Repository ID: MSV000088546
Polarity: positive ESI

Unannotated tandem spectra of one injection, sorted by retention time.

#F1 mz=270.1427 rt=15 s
80.948:1000,
82.945:44,
96.922:206,
104.992:238,
116.993:51,
135.003:66,
137.046:44,
165.014:43,
213.000:137,
214.007:162,
234.982:221

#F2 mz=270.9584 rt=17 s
80.948:1000,
82.945:202,
90.977:46,
96.922:227,
104.992:352,
116.993:95,
135.003:99,
165.014:58,
203.053:47,
213.000:163,
214.007:399,
234.982:300

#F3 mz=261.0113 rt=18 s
80.948:1000,
82.945:342,
135.003:306,
216.123:67,
244.118:68

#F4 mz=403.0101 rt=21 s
63.004:46,
80.948:381,
82.945:203,
132.083:47,
135.003:64,
153.012:48,
159.028:50,
176.066:172,
191.041:60,
204.020:44,
216.908:46,
217.908:44,
226.045:1000,
227.049:144,
250.097:45,
329.372:45,
361.946:52,
396.205:50

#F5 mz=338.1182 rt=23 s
57.080:44,
72.099:49,
80.948:226,
82.945:145,
89.122:60,
102.087:54,
106.030:48,
135.003:178,
164.029:105,
164.921:84,
176.066:1000,
177.070:130,
203.053:180,
234.929:51,
236.906:57,
248.087:126,
278.760:61

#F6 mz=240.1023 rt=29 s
60.081:36,
77.008:29,
89.060:34,
91.889:45,
97.085:26,
106.865:26,
109.065:36,
126.973:26,
146.844:23,
151.984:50,
181.050:48,
222.044:82,
240.102:1000

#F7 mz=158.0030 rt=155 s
55.935:429,
72.081:78,
72.937:145,
78.997:166,
88.968:147,
90.948:131,
90.977:63,
97.008:494,
106.992:818,
107.951:141,
113.964:470,
125.003:1000,
125.961:99,
128.951:673,
131.975:245,
135.946:278,
146.962:227,
153.956:105

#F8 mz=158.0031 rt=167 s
55.935:409,
72.081:75,
72.937:126,
78.997:163,
88.968:112,
90.948:148,
90.977:94,
97.008:462,
106.992:847,
107.951:94,
113.964:412,
125.003:1000,
125.961:73,
128.951:598,
131.975:242,
135.946:337,
146.962:186,
153.956:82

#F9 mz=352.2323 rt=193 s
80.948:74,
90.977:51,
91.890:30,
249.194:282,
250.197:66,
292.200:719,
293.203:75,
352.232:1000

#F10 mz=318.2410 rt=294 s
72.065:46,
80.948:63,
90.977:65,
109.031:52,
109.101:83,
151.112:135,
318.241:1000

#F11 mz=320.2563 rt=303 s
57.070:29,
80.948:37,
152.124:28,
199.170:119,
208.797:29,
273.066:36,
320.256:1000

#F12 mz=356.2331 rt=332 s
80.948:40,
90.977:277,
220.935:173,
288.922:49,
320.256:1000,
321.260:169,
356.233:63

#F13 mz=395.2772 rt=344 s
165.056:38,
181.183:35,
205.013:45,
227.201:173,
297.012:36,
311.055:35,
322.752:40,
349.069:37,
395.277:1000

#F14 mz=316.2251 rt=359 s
86.891:58,
90.977:87,
96.960:74,
116.038:71,
156.905:74,
234.118:76,
271.028:72,
286.310:69,
298.708:87,
299.258:103,
316.225:1000

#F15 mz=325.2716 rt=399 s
56.952:46,
67.906:49,
69.103:50,
80.948:84,
85.899:54,
90.977:209,
184.889:62,
185.890:57,
325.272:1000

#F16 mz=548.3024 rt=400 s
119.086:1000,
120.089:107,
133.065:150,
263.128:46
